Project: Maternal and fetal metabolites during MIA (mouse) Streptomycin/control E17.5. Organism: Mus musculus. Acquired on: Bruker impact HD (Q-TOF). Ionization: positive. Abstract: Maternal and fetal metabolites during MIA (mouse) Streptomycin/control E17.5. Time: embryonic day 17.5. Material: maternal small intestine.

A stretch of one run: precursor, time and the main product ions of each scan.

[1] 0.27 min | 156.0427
mz 110.0707 abund 13; mz 156.0422 abund 100

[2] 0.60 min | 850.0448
mz 159.0240 abund 11; mz 234.9631 abund 9; mz 245.9376 abund 9; mz 348.9958 abund 12; mz 529.8704 abund 10; mz 559.1797 abund 9; mz 563.9484 abund 9; mz 583.9845 abund 9; mz 675.9846 abund 17; mz 676.0447 abund 10; mz 745.5620 abund 10; mz 808.0012 abund 100; mz 809.0084 abund 22; mz 850.0492 abund 46

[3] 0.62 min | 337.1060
mz 120.9572 abund 11; mz 194.9227 abund 10; mz 195.0849 abund 9; mz 205.0579 abund 9; mz 217.1458 abund 9; mz 225.0111 abund 12; mz 239.0218 abund 9; mz 258.9253 abund 9; mz 279.1231 abund 9; mz 291.0276 abund 13; mz 297.9476 abund 12; mz 300.0034 abund 16; mz 309.8429 abund 9; mz 337.1082 abund 100

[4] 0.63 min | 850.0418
mz 245.9353 abund 6; mz 247.9292 abund 9; mz 251.9824 abund 6; mz 291.0687 abund 9; mz 317.9376 abund 7; mz 326.9351 abund 9; mz 460.9368 abund 7; mz 543.9595 abund 9; mz 655.9622 abund 6; mz 705.0530 abund 9; mz 807.9930 abund 100; mz 809.0164 abund 16; mz 810.0055 abund 9; mz 850.0440 abund 31

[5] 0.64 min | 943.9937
mz 136.0583 abund 6; mz 159.0233 abund 9; mz 241.9852 abund 10; mz 253.0106 abund 6; mz 345.9494 abund 13; mz 648.3813 abund 14; mz 666.3740 abund 8; mz 683.3324 abund 7; mz 698.8756 abund 8; mz 703.5711 abund 8; mz 754.7106 abund 6; mz 845.0388 abund 7; mz 922.0140 abund 7; mz 943.9908 abund 100

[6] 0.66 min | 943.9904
mz 323.8802 abund 10; mz 533.8636 abund 9; mz 612.3416 abund 7; mz 655.3309 abund 8; mz 659.7313 abund 14; mz 675.8010 abund 8; mz 703.3547 abund 8; mz 731.4042 abund 7; mz 737.3851 abund 8; mz 743.5699 abund 8; mz 748.9612 abund 7; mz 865.1579 abund 7; mz 915.0638 abund 7; mz 943.9860 abund 100

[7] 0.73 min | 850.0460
mz 431.9513 abund 6; mz 464.7853 abund 10; mz 471.9573 abund 8; mz 504.4325 abund 8; mz 583.9719 abund 9; mz 609.3642 abund 8; mz 655.9955 abund 11; mz 675.9744 abund 10; mz 722.8028 abund 7; mz 807.3748 abund 10; mz 808.0038 abund 100; mz 809.0080 abund 12; mz 810.0076 abund 6; mz 850.0438 abund 38

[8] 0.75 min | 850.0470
mz 164.9645 abund 7; mz 166.0828 abund 7; mz 315.0374 abund 6; mz 471.9561 abund 13; mz 534.5043 abund 6; mz 563.9755 abund 9; mz 616.3885 abund 6; mz 685.2496 abund 6; mz 790.9760 abund 7; mz 807.9286 abund 14; mz 807.9968 abund 100; mz 808.9927 abund 9; mz 810.0571 abund 10; mz 850.0476 abund 29

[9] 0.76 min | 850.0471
mz 175.9949 abund 7; mz 401.9338 abund 7; mz 496.3814 abund 7; mz 583.9719 abund 9; mz 644.7363 abund 8; mz 655.9993 abund 12; mz 675.9909 abund 13; mz 683.4254 abund 9; mz 693.9850 abund 10; mz 716.9648 abund 8; mz 769.3552 abund 7; mz 808.0087 abund 100; mz 809.0089 abund 9; mz 850.0390 abund 28

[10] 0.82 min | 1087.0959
mz 120.0790 abund 7; mz 166.0862 abund 11; mz 170.0771 abund 7; mz 451.9569 abund 4; mz 453.9480 abund 4; mz 598.7692 abund 4; mz 602.9353 abund 5; mz 634.3993 abund 4; mz 647.1451 abund 4; mz 677.9747 abund 10; mz 878.9500 abund 5; mz 922.0129 abund 100; mz 923.0176 abund 12; mz 1067.9379 abund 4

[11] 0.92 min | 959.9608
mz 208.9667 abund 6; mz 325.3849 abund 7; mz 434.7907 abund 8; mz 599.8528 abund 8; mz 607.8703 abund 8; mz 612.7440 abund 7; mz 638.9865 abund 9; mz 677.9072 abund 10; mz 677.9946 abund 8; mz 784.0887 abund 9; mz 806.1338 abund 8; mz 922.0398 abund 8; mz 958.0211 abund 6; mz 959.9632 abund 100

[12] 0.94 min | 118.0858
mz 90.9508 abund 14; mz 114.0947 abund 9; mz 114.9562 abund 12; mz 118.0854 abund 100

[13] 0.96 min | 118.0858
mz 108.0150 abund 14; mz 118.0875 abund 100

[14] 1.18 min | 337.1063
mz 110.9740 abund 9; mz 132.0120 abund 8; mz 175.0445 abund 8; mz 186.0838 abund 8; mz 188.9215 abund 12; mz 196.9223 abund 10; mz 199.0261 abund 8; mz 235.9468 abund 8; mz 239.9099 abund 8; mz 242.9698 abund 8; mz 255.9495 abund 11; mz 315.8772 abund 8; mz 317.0137 abund 12; mz 337.1041 abund 100

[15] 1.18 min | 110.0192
mz 87.0039 abund 17; mz 87.5058 abund 13; mz 90.9471 abund 8; mz 96.0079 abund 15; mz 97.5137 abund 7; mz 98.5127 abund 100; mz 107.5181 abund 15; mz 107.7772 abund 5

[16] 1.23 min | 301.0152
mz 136.0648 abund 14; mz 154.0899 abund 11; mz 168.0568 abund 13; mz 185.0837 abund 11; mz 186.0901 abund 32; mz 188.0755 abund 10; mz 199.7878 abund 11; mz 219.0434 abund 14; mz 221.0605 abund 100; mz 222.0645 abund 15; mz 231.1032 abund 11; mz 261.9686 abund 12; mz 278.0122 abund 11; mz 301.0183 abund 51

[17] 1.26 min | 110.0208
mz 87.0033 abund 85; mz 96.0110 abund 48; mz 97.0062 abund 58; mz 99.0144 abund 100

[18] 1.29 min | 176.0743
mz 79.0545 abund 8; mz 107.9509 abund 6; mz 112.0286 abund 12; mz 115.0379 abund 9; mz 130.0709 abund 8; mz 131.0021 abund 16; mz 133.9294 abund 8; mz 149.0060 abund 8; mz 154.0865 abund 9; mz 159.0522 abund 17; mz 160.9914 abund 12; mz 164.9846 abund 6; mz 167.0276 abund 12; mz 176.0720 abund 100

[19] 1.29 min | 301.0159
mz 112.0297 abund 17; mz 113.0588 abund 9; mz 136.0624 abund 100; mz 137.0622 abund 26; mz 141.9041 abund 9; mz 162.0931 abund 8; mz 183.1473 abund 10; mz 186.0904 abund 24; mz 187.9835 abund 10; mz 221.0608 abund 32; mz 260.9648 abund 11; mz 278.9875 abund 10; mz 299.0939 abund 11; mz 301.0164 abund 15

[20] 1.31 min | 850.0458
mz 265.0109 abund 11; mz 298.9132 abund 11; mz 532.7889 abund 13; mz 563.9576 abund 12; mz 566.3156 abund 10; mz 675.5919 abund 11; mz 675.9949 abund 17; mz 694.2628 abund 11; mz 807.8663 abund 10; mz 807.9244 abund 10; mz 807.9999 abund 100; mz 809.0107 abund 42; mz 810.0098 abund 16; mz 850.0581 abund 32

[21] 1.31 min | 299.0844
mz 136.0624 abund 100; mz 137.0674 abund 12; mz 145.0316 abund 8; mz 159.1317 abund 9; mz 164.0477 abund 10; mz 186.0893 abund 18; mz 194.0339 abund 10; mz 203.0405 abund 9; mz 233.2291 abund 9; mz 255.9870 abund 8; mz 257.2351 abund 8; mz 275.1175 abund 13; mz 275.2492 abund 8; mz 281.0858 abund 12

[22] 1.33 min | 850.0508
mz 249.8992 abund 7; mz 315.9464 abund 9; mz 362.9358 abund 13; mz 446.8133 abund 12; mz 471.9634 abund 12; mz 635.9783 abund 8; mz 675.9766 abund 11; mz 688.9324 abund 9; mz 722.1915 abund 10; mz 756.1309 abund 9; mz 808.0016 abund 100; mz 809.0026 abund 25; mz 835.6547 abund 8; mz 850.0488 abund 59

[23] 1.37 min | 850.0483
mz 379.0318 abund 6; mz 391.9363 abund 7; mz 474.4052 abund 8; mz 543.9617 abund 9; mz 571.9966 abund 6; mz 646.1990 abund 6; mz 660.8951 abund 6; mz 675.9678 abund 13; mz 793.5152 abund 6; mz 807.9048 abund 6; mz 808.0001 abund 100; mz 808.9952 abund 8; mz 810.0299 abund 6; mz 850.0482 abund 32

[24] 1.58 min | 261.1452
mz 84.0435 abund 17; mz 86.0968 abund 17; mz 95.0842 abund 4; mz 132.1039 abund 36; mz 152.1067 abund 4; mz 167.0208 abund 4; mz 170.1145 abund 5; mz 188.0730 abund 5; mz 198.1159 abund 7; mz 217.0824 abund 5; mz 217.1514 abund 6; mz 233.8268 abund 8; mz 244.1277 abund 8; mz 261.1431 abund 100

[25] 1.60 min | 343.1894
mz 86.0977 abund 9; mz 129.0629 abund 7; mz 129.1051 abund 6; mz 130.0659 abund 21; mz 149.1384 abund 8; mz 176.0761 abund 7; mz 264.9936 abund 8; mz 267.0649 abund 8; mz 269.0504 abund 12; mz 277.0136 abund 8; mz 284.1420 abund 22; mz 301.6845 abund 9; mz 339.2505 abund 7; mz 343.1890 abund 100

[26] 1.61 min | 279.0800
mz 86.0056 abund 21; mz 132.0107 abund 93; mz 134.0657 abund 16; mz 146.0297 abund 9; mz 146.0589 abund 8; mz 148.0755 abund 100; mz 149.0786 abund 9; mz 173.0273 abund 9; mz 174.0778 abund 37; mz 189.0382 abund 10; mz 190.0343 abund 70; mz 192.0467 abund 9; mz 213.9253 abund 13; mz 279.0816 abund 58

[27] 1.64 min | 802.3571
mz 171.0748 abund 7; mz 181.0616 abund 7; mz 185.0920 abund 17; mz 213.0841 abund 11; mz 235.0865 abund 9; mz 243.1054 abund 6; mz 308.1639 abund 7; mz 378.0551 abund 8; mz 454.2279 abund 9; mz 464.1462 abund 7; mz 568.2604 abund 7; mz 569.2732 abund 6; mz 597.0118 abund 5; mz 802.3539 abund 100

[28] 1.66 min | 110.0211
mz 86.0058 abund 18; mz 87.0061 abund 81; mz 96.0086 abund 100; mz 99.0124 abund 41; mz 99.9451 abund 18; mz 105.0106 abund 14

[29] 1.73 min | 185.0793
mz 97.9566 abund 11; mz 125.9621 abund 10; mz 132.9796 abund 12; mz 138.0228 abund 11; mz 143.9599 abund 6; mz 148.0409 abund 13; mz 159.9654 abund 26; mz 160.9775 abund 10; mz 161.9688 abund 6; mz 162.0081 abund 8; mz 163.9392 abund 9; mz 164.9815 abund 9; mz 181.9541 abund 15; mz 185.0777 abund 100

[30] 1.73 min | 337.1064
mz 88.0377 abund 7; mz 149.0618 abund 13; mz 163.0134 abund 7; mz 175.1182 abund 8; mz 201.1441 abund 9; mz 205.0663 abund 7; mz 206.0777 abund 8; mz 206.1153 abund 9; mz 227.1068 abund 8; mz 236.1519 abund 9; mz 265.0694 abund 11; mz 275.0320 abund 9; mz 334.8953 abund 8; mz 337.1085 abund 100

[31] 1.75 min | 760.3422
mz 185.0932 abund 37; mz 195.0801 abund 22; mz 196.0688 abund 31; mz 213.0861 abund 43; mz 221.0450 abund 21; mz 326.1631 abund 28; mz 453.2213 abund 21; mz 562.9637 abund 28; mz 600.5372 abund 27; mz 616.2737 abund 22; mz 637.6009 abund 28; mz 655.9420 abund 22; mz 725.0756 abund 21; mz 760.3389 abund 100

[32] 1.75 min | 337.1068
mz 86.0963 abund 12; mz 138.1277 abund 11; mz 148.0780 abund 27; mz 173.0699 abund 11; mz 189.0372 abund 24; mz 255.1395 abund 12; mz 265.0779 abund 12; mz 282.0250 abund 15; mz 282.1403 abund 14; mz 284.2918 abund 12; mz 293.8911 abund 12; mz 324.2354 abund 16; mz 331.1437 abund 20; mz 337.1042 abund 100

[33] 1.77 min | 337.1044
mz 133.0637 abund 18; mz 148.0763 abund 27; mz 169.0178 abund 21; mz 173.1349 abund 16; mz 189.0323 abund 32; mz 190.0339 abund 30; mz 202.0143 abund 15; mz 206.1151 abund 19; mz 225.0098 abund 14; mz 241.0914 abund 19; mz 282.0280 abund 14; mz 289.1819 abund 19; mz 335.1475 abund 14; mz 337.1057 abund 100

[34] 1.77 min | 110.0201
mz 86.0107 abund 34; mz 87.0047 abund 100; mz 90.9485 abund 11; mz 96.0112 abund 41; mz 98.0145 abund 17; mz 99.0150 abund 50; mz 99.9503 abund 22; mz 107.0195 abund 49; mz 108.0193 abund 25

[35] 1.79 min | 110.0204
mz 86.0071 abund 20; mz 87.0046 abund 100; mz 87.0668 abund 16; mz 96.0092 abund 69; mz 99.0139 abund 55; mz 105.0109 abund 7; mz 108.0182 abund 16

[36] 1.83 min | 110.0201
mz 77.9985 abund 46; mz 81.8977 abund 9; mz 82.0328 abund 16; mz 87.0041 abund 100; mz 96.0077 abund 95; mz 99.0134 abund 47

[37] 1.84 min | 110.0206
mz 86.9747 abund 14; mz 87.0034 abund 100; mz 96.0085 abund 48; mz 99.0033 abund 14; mz 99.0156 abund 17

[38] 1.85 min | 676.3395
mz 129.1037 abund 24; mz 187.0742 abund 17; mz 203.1042 abund 40; mz 230.1164 abund 17; mz 231.0989 abund 15; mz 464.7229 abund 18; mz 507.2721 abund 47; mz 507.7484 abund 17; mz 508.2616 abund 20; mz 521.2269 abund 26; mz 521.2667 abund 79; mz 521.7599 abund 29; mz 671.6008 abund 22; mz 676.3387 abund 100

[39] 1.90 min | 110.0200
mz 77.9998 abund 21; mz 87.0051 abund 81; mz 95.0138 abund 17; mz 96.0091 abund 100; mz 99.0140 abund 31

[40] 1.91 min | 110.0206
mz 87.0048 abund 100; mz 90.9482 abund 17; mz 96.0055 abund 47; mz 96.1121 abund 9; mz 98.0161 abund 13; mz 99.0137 abund 59; mz 105.0151 abund 19

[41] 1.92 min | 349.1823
mz 86.0964 abund 9; mz 130.0523 abund 8; mz 172.1167 abund 7; mz 202.1372 abund 9; mz 203.1051 abund 6; mz 216.1161 abund 7; mz 228.1761 abund 9; mz 232.9414 abund 7; mz 262.1009 abund 8; mz 290.9801 abund 7; mz 342.8890 abund 15; mz 344.1550 abund 10; mz 347.1166 abund 12; mz 349.1840 abund 100

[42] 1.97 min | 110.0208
mz 86.0080 abund 26; mz 87.0048 abund 86; mz 93.0181 abund 19; mz 96.0089 abund 100; mz 98.0136 abund 17; mz 99.0107 abund 62; mz 108.0176 abund 14

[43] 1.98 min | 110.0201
mz 87.0047 abund 100; mz 95.0117 abund 32; mz 96.0075 abund 88; mz 97.0279 abund 33; mz 99.0137 abund 35

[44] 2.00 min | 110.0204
mz 87.0058 abund 90; mz 89.0024 abund 21; mz 96.0099 abund 55; mz 98.0137 abund 23; mz 99.0137 abund 100; mz 99.9393 abund 20

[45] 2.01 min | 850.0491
mz 180.0642 abund 10; mz 226.1689 abund 8; mz 429.3048 abund 9; mz 431.9677 abund 7; mz 453.0718 abund 7; mz 499.0432 abund 7; mz 675.9849 abund 8; mz 694.0078 abund 7; mz 746.1202 abund 7; mz 807.8961 abund 8; mz 808.0015 abund 100; mz 809.0224 abund 11; mz 846.4034 abund 8; mz 850.0529 abund 16

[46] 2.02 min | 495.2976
mz 120.0796 abund 5; mz 155.1192 abund 8; mz 207.1182 abund 6; mz 225.0924 abund 14; mz 226.0863 abund 4; mz 253.0881 abund 6; mz 254.0927 abund 7; mz 271.0998 abund 5; mz 421.2151 abund 7; mz 466.2732 abund 8; mz 467.2870 abund 7; mz 478.2784 abund 6; mz 492.5253 abund 5; mz 495.2997 abund 100

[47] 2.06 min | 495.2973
mz 155.1159 abund 7; mz 225.0885 abund 18; mz 240.0954 abund 6; mz 253.0852 abund 7; mz 266.1260 abund 5; mz 378.9768 abund 7; mz 389.6872 abund 6; mz 406.9116 abund 6; mz 452.2531 abund 12; mz 466.2705 abund 14; mz 490.4666 abund 6; mz 492.5516 abund 6; mz 493.2604 abund 6; mz 495.2988 abund 100

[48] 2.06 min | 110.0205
mz 77.9971 abund 19; mz 86.0052 abund 15; mz 87.0037 abund 100; mz 96.0080 abund 24; mz 97.9418 abund 7

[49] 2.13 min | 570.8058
mz 84.0823 abund 12; mz 86.0982 abund 5; mz 129.1035 abund 34; mz 130.1048 abund 7; mz 147.1124 abund 6; mz 209.0942 abund 8; mz 226.1196 abund 10; mz 240.1322 abund 5; mz 244.1287 abund 11; mz 275.2073 abund 6; mz 277.1299 abund 6; mz 526.5066 abund 16; mz 566.0563 abund 6; mz 570.8077 abund 100

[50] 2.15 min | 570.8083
mz 85.0850 abund 9; mz 102.0565 abund 10; mz 129.1015 abund 24; mz 130.1049 abund 5; mz 209.0925 abund 6; mz 213.0890 abund 5; mz 226.1239 abund 9; mz 231.1501 abund 5; mz 240.1385 abund 7; mz 526.5058 abund 34; mz 527.0056 abund 6; mz 566.0608 abund 6; mz 566.5510 abund 7; mz 570.8046 abund 100

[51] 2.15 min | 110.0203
mz 77.9986 abund 47; mz 86.9755 abund 40; mz 87.0049 abund 100; mz 87.0436 abund 25; mz 96.0102 abund 85; mz 98.0129 abund 35; mz 100.0290 abund 47; mz 110.0211 abund 35

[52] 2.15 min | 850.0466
mz 244.0902 abund 12; mz 353.0103 abund 14; mz 411.9584 abund 10; mz 437.8508 abund 10; mz 543.9737 abund 16; mz 598.3343 abund 12; mz 675.9737 abund 15; mz 677.0071 abund 11; mz 724.2811 abund 11; mz 752.4725 abund 11; mz 807.9983 abund 100; mz 809.0094 abund 36; mz 845.7654 abund 10; mz 850.0394 abund 42

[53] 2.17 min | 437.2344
mz 112.9255 abund 10; mz 196.1431 abund 10; mz 237.0311 abund 10; mz 247.9979 abund 11; mz 259.9817 abund 10; mz 278.9946 abund 12; mz 297.1160 abund 19; mz 338.9552 abund 9; mz 374.1384 abund 11; mz 376.0639 abund 10; mz 408.7049 abund 13; mz 434.7738 abund 11; mz 435.2217 abund 13; mz 437.2397 abund 100

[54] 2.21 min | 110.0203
mz 77.0018 abund 17; mz 80.0727 abund 25; mz 87.0031 abund 83; mz 87.0721 abund 6; mz 88.0108 abund 16; mz 96.0088 abund 100; mz 105.0174 abund 23; mz 108.0034 abund 9; mz 108.0201 abund 29

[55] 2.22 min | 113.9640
mz 90.9473 abund 33; mz 96.0086 abund 19; mz 100.9444 abund 7; mz 104.0176 abund 16; mz 113.9642 abund 100

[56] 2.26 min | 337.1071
mz 152.1019 abund 9; mz 159.0931 abund 12; mz 169.0565 abund 10; mz 187.0238 abund 8; mz 191.0198 abund 9; mz 209.1226 abund 8; mz 226.9117 abund 11; mz 262.0956 abund 12; mz 265.0950 abund 9; mz 271.9814 abund 22; mz 275.0756 abund 9; mz 279.9963 abund 11; mz 314.1286 abund 9; mz 337.1046 abund 100

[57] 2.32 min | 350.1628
mz 109.1011 abund 5; mz 132.0110 abund 11; mz 150.0124 abund 7; mz 186.9875 abund 6; mz 212.1116 abund 19; mz 222.0445 abund 5; mz 228.0642 abund 6; mz 230.1183 abund 15; mz 258.1190 abund 8; mz 258.9243 abund 7; mz 259.0254 abund 6; mz 301.9998 abund 6; mz 302.9686 abund 7; mz 350.1634 abund 100

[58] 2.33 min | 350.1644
mz 132.0102 abund 24; mz 152.0647 abund 12; mz 210.0378 abund 10; mz 210.9854 abund 8; mz 212.1157 abund 10; mz 230.1263 abund 17; mz 246.1676 abund 10; mz 285.0179 abund 9; mz 287.1344 abund 9; mz 288.0559 abund 10; mz 305.0859 abund 7; mz 306.1342 abund 8; mz 339.1324 abund 12; mz 350.1653 abund 100

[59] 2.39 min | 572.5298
mz 131.0032 abund 18; mz 149.0086 abund 17; mz 275.1719 abund 11; mz 291.1122 abund 13; mz 386.9292 abund 13; mz 413.0450 abund 12; mz 494.2524 abund 12; mz 498.4840 abund 17; mz 526.5085 abund 100; mz 526.7047 abund 12; mz 526.9921 abund 20; mz 528.4992 abund 11; mz 547.0416 abund 28; mz 569.4918 abund 13

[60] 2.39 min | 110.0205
mz 87.0040 abund 64; mz 90.9476 abund 12; mz 95.0146 abund 21; mz 96.0091 abund 100; mz 98.0159 abund 22; mz 99.0131 abund 34; mz 100.0163 abund 13; mz 106.0142 abund 14

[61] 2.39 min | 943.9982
mz 102.0557 abund 12; mz 386.9426 abund 12; mz 419.4327 abund 11; mz 429.9626 abund 13; mz 453.1755 abund 13; mz 504.8520 abund 12; mz 528.4425 abund 15; mz 638.9478 abund 14; mz 789.6871 abund 12; mz 935.2174 abund 15; mz 940.0493 abund 12; mz 940.4139 abund 12; mz 941.7999 abund 14; mz 943.9965 abund 100

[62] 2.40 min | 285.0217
mz 80.0465 abund 5; mz 92.0486 abund 33; mz 108.0438 abund 29; mz 128.0711 abund 5; mz 130.0151 abund 7; mz 156.0114 abund 100; mz 157.0135 abund 8; mz 158.0080 abund 12; mz 238.0355 abund 9; mz 241.1128 abund 7; mz 251.1136 abund 6; mz 258.0770 abund 6; mz 279.0469 abund 5; mz 285.0193 abund 75

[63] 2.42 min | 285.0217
mz 92.0475 abund 9; mz 96.0483 abund 2; mz 108.0449 abund 5; mz 155.9481 abund 3; mz 156.0108 abund 100; mz 156.1439 abund 2; mz 156.1838 abund 2; mz 156.8130 abund 2; mz 157.0157 abund 7; mz 158.0167 abund 2; mz 160.9920 abund 2; mz 248.9688 abund 2; mz 283.2724 abund 2; mz 285.0209 abund 73

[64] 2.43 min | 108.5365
mz 77.9970 abund 3; mz 87.0042 abund 29; mz 89.5099 abund 8; mz 96.0078 abund 15; mz 97.5139 abund 6; mz 98.5125 abund 100

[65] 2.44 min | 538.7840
mz 86.0970 abund 5; mz 129.1033 abund 41; mz 147.1102 abund 4; mz 209.0905 abund 3; mz 213.0884 abund 4; mz 215.1370 abund 6; mz 226.1223 abund 4; mz 240.1328 abund 6; mz 244.1326 abund 5; mz 254.9700 abund 3; mz 344.1311 abund 3; mz 507.5013 abund 4; mz 534.0319 abund 3; mz 538.7877 abund 100

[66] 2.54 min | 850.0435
mz 204.9296 abund 7; mz 219.1211 abund 9; mz 228.1271 abund 7; mz 245.9391 abund 10; mz 273.3103 abund 7; mz 310.9787 abund 7; mz 461.8937 abund 7; mz 599.6479 abund 9; mz 655.9699 abund 12; mz 727.0535 abund 7; mz 807.9001 abund 9; mz 807.9951 abund 100; mz 809.0086 abund 28; mz 850.0437 abund 19

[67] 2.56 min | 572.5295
mz 104.0518 abund 25; mz 150.0530 abund 16; mz 203.9165 abund 13; mz 245.1294 abund 13; mz 300.9519 abund 15; mz 361.9913 abund 12; mz 495.2706 abund 16; mz 523.0522 abund 15; mz 526.4610 abund 17; mz 526.5063 abund 100; mz 547.0057 abund 14; mz 548.7408 abund 16; mz 563.2894 abund 20; mz 569.3030 abund 13

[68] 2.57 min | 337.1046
mz 86.0975 abund 16; mz 87.0266 abund 13; mz 110.0722 abund 16; mz 130.0867 abund 11; mz 143.0830 abund 13; mz 144.0852 abund 13; mz 191.0758 abund 15; mz 225.1330 abund 13; mz 270.7864 abund 12; mz 301.1820 abund 14; mz 313.2127 abund 15; mz 327.6510 abund 16; mz 334.9484 abund 14; mz 337.1054 abund 100

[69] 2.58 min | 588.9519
mz 110.0726 abund 20; mz 121.0837 abund 13; mz 129.1018 abund 47; mz 130.0955 abund 12; mz 300.1570 abund 10; mz 489.2445 abund 12; mz 541.0281 abund 14; mz 569.2555 abund 11; mz 579.7668 abund 13; mz 585.5682 abund 15; mz 585.8462 abund 16; mz 586.3135 abund 18; mz 586.5287 abund 12; mz 588.9582 abund 100

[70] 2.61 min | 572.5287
mz 129.1019 abund 16; mz 149.0903 abund 13; mz 169.0994 abund 12; mz 186.0964 abund 13; mz 191.0809 abund 14; mz 215.1385 abund 18; mz 218.0810 abund 12; mz 320.0667 abund 13; mz 399.1898 abund 13; mz 403.2153 abund 12; mz 526.5072 abund 100; mz 527.0104 abund 22; mz 569.3083 abund 59; mz 570.3035 abund 23

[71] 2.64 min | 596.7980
mz 120.0800 abund 7; mz 129.0987 abund 9; mz 146.0698 abund 7; mz 175.1195 abund 17; mz 339.9072 abund 9; mz 381.1760 abund 7; mz 385.3071 abund 7; mz 432.2593 abund 7; mz 473.7506 abund 8; mz 532.3324 abund 7; mz 539.3042 abund 8; mz 568.5073 abund 8; mz 594.2850 abund 10; mz 596.8004 abund 100

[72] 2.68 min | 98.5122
mz 87.0050 abund 17; mz 87.5085 abund 7; mz 96.0119 abund 14; mz 98.5140 abund 100

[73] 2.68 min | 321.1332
mz 117.0566 abund 6; mz 129.1065 abund 8; mz 167.0281 abund 9; mz 179.0181 abund 7; mz 187.0293 abund 8; mz 196.8867 abund 10; mz 246.0769 abund 8; mz 259.0314 abund 6; mz 261.0257 abund 8; mz 270.1282 abund 8; mz 316.8825 abund 9; mz 317.7213 abund 11; mz 319.0817 abund 9; mz 321.1329 abund 100

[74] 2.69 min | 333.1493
mz 116.0155 abund 18; mz 135.0283 abund 12; mz 149.0608 abund 35; mz 154.1186 abund 18; mz 172.1342 abund 20; mz 203.0594 abund 14; mz 213.1153 abund 20; mz 230.1245 abund 53; mz 239.0528 abund 20; mz 254.0693 abund 13; mz 256.1772 abund 13; mz 269.0581 abund 12; mz 287.1411 abund 13; mz 333.1514 abund 100

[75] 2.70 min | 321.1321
mz 130.0909 abund 8; mz 154.9445 abund 12; mz 204.0846 abund 7; mz 228.9774 abund 7; mz 233.8581 abund 10; mz 246.9898 abund 7; mz 257.1400 abund 6; mz 259.0480 abund 8; mz 278.1314 abund 13; mz 283.0685 abund 7; mz 285.0529 abund 6; mz 295.9116 abund 8; mz 317.9114 abund 7; mz 321.1324 abund 100

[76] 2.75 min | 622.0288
mz 245.9360 abund 2; mz 289.9375 abund 3; mz 309.9505 abund 4; mz 321.1317 abund 92; mz 322.1381 abund 18; mz 323.1334 abund 3; mz 413.9812 abund 3; mz 455.9869 abund 3; mz 477.9812 abund 3; mz 540.0097 abund 4; mz 618.9451 abund 3; mz 619.3169 abund 4; mz 619.8265 abund 2; mz 622.0292 abund 100

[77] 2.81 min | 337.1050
mz 165.0105 abund 8; mz 166.9114 abund 7; mz 177.0072 abund 7; mz 177.9788 abund 7; mz 232.0644 abund 12; mz 252.9958 abund 9; mz 255.0637 abund 13; mz 262.9966 abund 7; mz 279.9558 abund 9; mz 299.9414 abund 10; mz 301.9077 abund 8; mz 310.9812 abund 10; mz 314.9882 abund 7; mz 337.1068 abund 100

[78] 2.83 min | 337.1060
mz 158.9224 abund 9; mz 168.0792 abund 7; mz 200.0845 abund 8; mz 221.0337 abund 8; mz 227.0697 abund 6; mz 231.0021 abund 10; mz 244.9875 abund 8; mz 254.0545 abund 10; mz 257.0081 abund 12; mz 263.0085 abund 11; mz 293.0149 abund 7; mz 296.1269 abund 8; mz 335.0222 abund 7; mz 337.1053 abund 100

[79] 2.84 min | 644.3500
mz 120.0802 abund 6; mz 154.0982 abund 4; mz 171.0805 abund 4; mz 201.1033 abund 12; mz 203.1059 abund 4; mz 229.1004 abund 20; mz 233.1640 abund 9; mz 272.1745 abund 4; mz 358.1924 abund 3; mz 376.1645 abund 7; mz 447.2442 abund 4; mz 454.7112 abund 4; mz 640.5831 abund 4; mz 644.3502 abund 100

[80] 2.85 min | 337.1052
mz 111.0754 abund 6; mz 121.0422 abund 8; mz 132.0115 abund 5; mz 148.0363 abund 5; mz 256.0689 abund 6; mz 276.1533 abund 7; mz 281.0078 abund 8; mz 293.2276 abund 7; mz 294.9660 abund 8; mz 317.1806 abund 8; mz 331.2153 abund 5; mz 335.0863 abund 5; mz 335.1923 abund 5; mz 337.1061 abund 100

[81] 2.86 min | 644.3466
mz 86.0975 abund 15; mz 120.0777 abund 12; mz 153.1003 abund 12; mz 201.1066 abund 15; mz 229.1009 abund 17; mz 326.1680 abund 10; mz 389.1985 abund 8; mz 445.2795 abund 9; mz 493.2868 abund 9; mz 551.6407 abund 9; mz 591.5047 abund 14; mz 629.2384 abund 10; mz 632.3188 abund 8; mz 644.3425 abund 100

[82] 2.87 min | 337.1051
mz 89.0586 abund 10; mz 148.0730 abund 8; mz 151.1335 abund 8; mz 239.0277 abund 8; mz 255.0697 abund 8; mz 266.0002 abund 10; mz 266.1383 abund 7; mz 272.1339 abund 10; mz 275.9916 abund 9; mz 285.9535 abund 9; mz 294.0706 abund 8; mz 294.7332 abund 11; mz 306.0333 abund 7; mz 337.1039 abund 100

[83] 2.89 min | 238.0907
mz 84.0465 abund 8; mz 88.0434 abund 15; mz 132.0134 abund 8; mz 134.0941 abund 17; mz 140.9800 abund 11; mz 149.0134 abund 18; mz 151.0598 abund 8; mz 163.0280 abund 8; mz 164.9773 abund 9; mz 177.0161 abund 11; mz 195.0197 abund 18; mz 197.0283 abund 12; mz 209.9631 abund 18; mz 238.0902 abund 100

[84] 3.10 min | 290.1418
mz 83.0820 abund 7; mz 88.0226 abund 7; mz 132.0136 abund 12; mz 135.0807 abund 11; mz 154.0898 abund 8; mz 160.1148 abund 9; mz 183.0839 abund 7; mz 185.0187 abund 8; mz 186.1571 abund 9; mz 212.1100 abund 13; mz 212.1369 abund 8; mz 266.1063 abund 7; mz 273.1050 abund 7; mz 290.1410 abund 100

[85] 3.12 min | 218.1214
mz 79.0573 abund 11; mz 96.0901 abund 10; mz 105.0312 abund 12; mz 114.1243 abund 13; mz 135.9780 abund 12; mz 162.0129 abund 10; mz 167.0222 abund 9; mz 172.1181 abund 22; mz 193.0446 abund 11; mz 197.9941 abund 13; mz 198.9700 abund 10; mz 200.9912 abund 9; mz 201.0956 abund 26; mz 218.1195 abund 100

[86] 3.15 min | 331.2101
mz 149.0610 abund 7; mz 163.0854 abund 5; mz 177.0087 abund 6; mz 208.8800 abund 7; mz 219.1114 abund 5; mz 219.9853 abund 9; mz 221.0071 abund 10; mz 227.0406 abund 6; mz 257.0178 abund 5; mz 266.9694 abund 6; mz 275.2460 abund 7; mz 329.1573 abund 9; mz 329.1946 abund 14; mz 331.2082 abund 100

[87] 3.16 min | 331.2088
mz 110.0722 abund 11; mz 145.0670 abund 10; mz 150.0588 abund 11; mz 172.0655 abund 12; mz 175.0120 abund 10; mz 222.0395 abund 10; mz 249.9993 abund 11; mz 258.9877 abund 10; mz 263.0726 abund 12; mz 285.0294 abund 11; mz 293.8799 abund 16; mz 297.1683 abund 10; mz 299.2542 abund 11; mz 331.2099 abund 100

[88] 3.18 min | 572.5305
mz 131.0027 abund 24; mz 167.0255 abund 18; mz 258.1286 abund 11; mz 277.1624 abund 12; mz 317.1033 abund 12; mz 348.3880 abund 15; mz 415.1465 abund 12; mz 431.9553 abund 12; mz 451.4796 abund 18; mz 526.4327 abund 16; mz 526.5079 abund 100; mz 527.0150 abund 21; mz 527.5131 abund 29; mz 569.9103 abund 15

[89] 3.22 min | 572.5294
mz 129.1365 abund 13; mz 149.0123 abund 16; mz 243.0894 abund 14; mz 284.1782 abund 14; mz 319.9384 abund 15; mz 435.4016 abund 16; mz 526.5065 abund 100; mz 526.9514 abund 20; mz 527.0014 abund 20; mz 527.4993 abund 19; mz 529.6858 abund 14; mz 540.7349 abund 14; mz 543.5015 abund 26; mz 570.6644 abund 18

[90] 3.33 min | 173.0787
mz 108.9138 abund 8; mz 108.9882 abund 6; mz 119.9989 abund 13; mz 122.0264 abund 17; mz 128.1480 abund 11; mz 132.0028 abund 19; mz 146.0584 abund 7; mz 146.9970 abund 4; mz 149.9913 abund 11; mz 150.0128 abund 100; mz 151.0186 abund 8; mz 173.0784 abund 62

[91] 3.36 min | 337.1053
mz 107.0455 abund 7; mz 117.0737 abund 9; mz 123.0223 abund 10; mz 129.1069 abund 8; mz 156.9510 abund 8; mz 191.0191 abund 7; mz 215.9355 abund 8; mz 217.1159 abund 8; mz 220.9609 abund 8; mz 262.9987 abund 9; mz 267.0444 abund 10; mz 296.1981 abund 10; mz 335.1657 abund 7; mz 337.1058 abund 100
